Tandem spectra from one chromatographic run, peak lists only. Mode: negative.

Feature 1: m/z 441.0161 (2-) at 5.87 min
53.263[45],
57.674[58],
60.813[105],
62.109[56],
96.959[201],
99.998[47],
104.294[50],
115.463[55],
127.195[58],
145.389[58],
184.873[59],
184.949[74],
215.670[344],
441.016[1000]

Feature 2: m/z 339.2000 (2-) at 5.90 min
54.858[15],
60.988[30],
66.878[15],
75.161[14],
95.080[18],
95.635[18],
183.012[110],
216.675[23],
233.509[16],
255.388[18],
278.985[20],
290.985[25],
298.994[26],
302.241[19],
318.983[45],
339.200[1000]

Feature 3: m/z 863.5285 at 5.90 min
163.031[306],
213.014[768],
216.038[715],
216.064[1000],
282.280[370]

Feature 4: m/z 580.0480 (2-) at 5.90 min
60.942[89],
102.059[71],
110.953[65],
168.537[66],
214.936[529],
302.234[92],
367.036[92],
566.027[80],
580.049[1000]

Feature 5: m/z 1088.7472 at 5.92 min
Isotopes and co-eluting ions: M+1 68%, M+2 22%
101.071[384],
122.095[371],
143.118[670],
155.082[1000],
197.129[881],
239.175[431],
273.007[375],
302.237[862],
1088.737[595]

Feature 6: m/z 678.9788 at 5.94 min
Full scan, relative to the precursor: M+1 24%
60.986[292],
93.114[115],
139.157[118],
166.991[1000],
169.029[140],
190.096[115],
194.801[123],
314.986[172],
678.981[278]

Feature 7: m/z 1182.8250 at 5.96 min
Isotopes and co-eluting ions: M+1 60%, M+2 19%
82.176[765],
84.212[832],
136.480[961],
162.347[836],
165.728[928],
383.349[1000],
655.025[931],
758.462[988]

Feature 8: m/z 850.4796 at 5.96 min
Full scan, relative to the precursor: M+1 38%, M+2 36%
118.077[510],
177.065[758],
217.789[602],
355.119[556],
395.876[579],
450.542[672],
596.334[1000]

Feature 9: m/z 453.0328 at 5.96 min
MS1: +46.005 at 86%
60.989[124],
116.996[80],
143.011[224],
213.014[501],
225.053[70],
302.240[162],
453.034[1000]

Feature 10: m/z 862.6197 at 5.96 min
98.046[227],
213.014[368],
217.163[1000],
636.247[239]

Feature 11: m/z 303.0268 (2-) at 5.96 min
50.947[89],
51.894[96],
60.704[183],
70.458[114],
77.019[99],
134.671[99],
143.510[122],
209.862[149],
212.299[96],
216.990[284],
217.143[318],
228.642[112],
234.997[156],
257.022[1000],
262.994[192],
282.977[228],
283.005[154]

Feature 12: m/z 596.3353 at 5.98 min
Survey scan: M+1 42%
78.958[188],
79.880[152],
86.968[151],
116.116[152],
187.023[772],
215.041[168],
217.956[494],
220.146[295],
221.154[726],
224.069[166],
276.164[176],
311.295[802],
362.171[360],
407.171[532],
536.368[205],
596.333[1000]

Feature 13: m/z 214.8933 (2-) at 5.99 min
54.641[125],
67.210[116],
85.264[142],
96.959[134],
116.995[197],
120.891[211],
122.894[331],
125.872[326],
128.995[239],
151.227[109],
153.128[154],
157.863[147],
166.992[576],
186.897[388],
194.987[1000],
195.005[201],
218.938[200],
218.959[304]

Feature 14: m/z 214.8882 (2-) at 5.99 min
59.004[124],
59.097[128],
59.206[126],
60.731[185],
116.994[248],
122.893[457],
125.872[338],
128.995[274],
166.992[464],
186.896[362],
194.987[1000],
195.005[202],
216.690[547]

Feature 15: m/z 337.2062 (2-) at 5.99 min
50.761[29],
51.707[25],
55.468[28],
59.525[34],
60.727[29],
60.730[53],
96.959[348],
100.789[27],
102.948[99],
132.768[33],
146.938[134],
159.357[32],
207.497[40],
216.677[85],
216.702[50],
266.987[62],
276.990[67],
316.981[135],
337.206[1000]

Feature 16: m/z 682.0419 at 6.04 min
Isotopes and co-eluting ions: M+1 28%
57.999[385],
60.987[615],
143.010[409],
158.844[352],
213.014[461],
236.004[368],
351.067[462],
431.844[401],
451.830[349],
453.033[1000],
682.037[885]

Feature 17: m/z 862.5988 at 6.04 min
60.987[951],
64.039[394],
86.886[407],
88.023[392],
213.013[1000],
301.000[466],
344.682[462],
435.023[572]

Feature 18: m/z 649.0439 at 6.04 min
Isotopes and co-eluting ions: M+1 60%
60.984[372],
60.987[192],
121.104[168],
148.063[167],
267.887[174],
302.236[241],
514.040[168],
601.702[184],
649.046[1000]

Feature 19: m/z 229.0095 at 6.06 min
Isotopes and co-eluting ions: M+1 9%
215.096[7],
229.009[1000]

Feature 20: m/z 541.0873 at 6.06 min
60.895[126],
60.898[241],
164.925[129],
213.015[835],
215.123[611],
215.148[237],
302.194[212],
494.186[118],
497.097[1000]

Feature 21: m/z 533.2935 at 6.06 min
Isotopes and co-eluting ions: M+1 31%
60.894[185],
60.897[182],
96.959[437],
215.125[1000],
465.303[548]

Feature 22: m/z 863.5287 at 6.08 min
160.152[382],
213.014[1000],
249.732[405]

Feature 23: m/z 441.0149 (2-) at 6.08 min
51.226[59],
60.813[111],
62.297[67],
82.833[48],
96.959[134],
99.819[57],
103.721[53],
112.573[65],
113.572[60],
115.929[54],
132.621[63],
140.723[63],
215.660[93],
215.685[269],
221.705[56],
441.018[1000],
463.913[74]

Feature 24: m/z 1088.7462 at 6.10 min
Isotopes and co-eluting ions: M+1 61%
81.010[161],
143.118[246],
155.082[183],
197.129[413],
237.256[141],
256.203[237],
302.238[326],
326.666[194],
498.063[168],
508.352[219],
644.020[166],
737.520[201],
893.619[575],
1088.742[1000]

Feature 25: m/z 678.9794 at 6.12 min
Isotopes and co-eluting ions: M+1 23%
60.914[282],
62.031[115],
86.964[116],
147.017[134],
161.116[149],
166.993[695],
170.155[122],
215.062[1000],
678.989[235]

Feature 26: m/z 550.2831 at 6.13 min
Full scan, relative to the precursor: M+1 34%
60.913[277],
96.959[892],
154.111[138],
215.029[264],
215.053[991],
273.821[142],
465.303[1000],
550.286[258]

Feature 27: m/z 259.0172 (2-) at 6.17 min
59.556[8],
60.826[15],
66.854[7],
72.113[7],
90.605[7],
143.010[107],
163.017[23],
176.793[8],
189.015[16],
192.989[26],
206.683[7],
211.016[21],
213.014[294],
215.584[36],
215.609[18],
216.733[8],
217.134[9],
218.031[9],
218.987[10],
231.025[10],
239.014[57],
257.003[12],
259.017[1000]

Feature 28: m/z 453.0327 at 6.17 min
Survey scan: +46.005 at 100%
55.929[90],
143.010[178],
213.015[553],
302.232[108],
453.036[1000]

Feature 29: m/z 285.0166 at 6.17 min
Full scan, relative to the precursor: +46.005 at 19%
53.936[71],
109.997[88],
216.990[237],
244.984[223],
256.992[151],
257.021[1000],
264.991[355]

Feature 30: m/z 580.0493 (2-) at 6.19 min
57.627[78],
60.940[114],
60.943[106],
79.709[65],
84.027[68],
91.837[69],
100.677[74],
121.940[79],
191.580[80],
192.180[75],
214.926[456],
214.951[143],
275.739[100],
367.035[86],
474.823[84],
580.050[1000]

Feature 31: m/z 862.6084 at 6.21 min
213.014[515],
217.047[1000],
665.412[305]

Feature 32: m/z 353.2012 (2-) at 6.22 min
51.919[41],
60.743[56],
62.278[44],
62.392[42],
92.328[45],
96.959[322],
121.924[46],
146.709[49],
159.564[53],
216.492[209],
227.432[49],
273.215[48],
353.201[1000]

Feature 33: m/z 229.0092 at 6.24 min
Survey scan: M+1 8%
215.126[6],
229.009[1000]

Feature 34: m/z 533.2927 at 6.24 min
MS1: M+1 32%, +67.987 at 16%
60.906[124],
96.959[576],
215.088[447],
215.113[126],
258.722[63],
390.998[71],
465.304[1000]

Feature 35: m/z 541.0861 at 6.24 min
59.988[105],
61.902[123],
106.859[121],
195.025[132],
199.827[120],
213.014[673],
302.353[142],
416.695[138],
497.095[1000],
536.704[141]

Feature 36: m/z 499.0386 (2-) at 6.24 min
58.951[249],
59.749[252],
60.864[526],
200.468[229],
213.014[299],
215.286[982],
215.313[818],
247.560[303],
248.561[245],
453.032[1000],
515.633[248]

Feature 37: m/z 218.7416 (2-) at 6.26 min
59.555[234],
60.988[434],
60.992[193],
79.083[187],
89.023[260],
116.017[211],
154.991[319],
170.987[515],
178.880[203],
178.993[646],
190.989[313],
198.982[1000],
198.999[638],
220.766[207]

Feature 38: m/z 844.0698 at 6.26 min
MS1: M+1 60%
118.904[373],
217.149[507],
217.174[1000],
250.055[382],
402.813[395],
541.088[373],
611.377[420],
653.140[360]

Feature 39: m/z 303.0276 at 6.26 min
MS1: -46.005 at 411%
60.987[172],
216.989[251],
217.138[179],
217.183[116],
254.987[146],
257.022[1000],
262.992[121],
282.984[429]

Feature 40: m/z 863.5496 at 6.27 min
60.984[615],
61.045[375],
69.006[369],
145.044[449],
213.016[1000],
754.523[344]

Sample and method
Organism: Mus musculus
MS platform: Thermo Q Exactive HF-X Orbitrap
Run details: material: liver; genotype: wild type; extract: water/methanol/MTBE liquid-liquid partition; method: reversed phase C18 lipidomics, positive/negative switching; strain: C57BL/6J; experimental factor(s): p53 +/+
Project: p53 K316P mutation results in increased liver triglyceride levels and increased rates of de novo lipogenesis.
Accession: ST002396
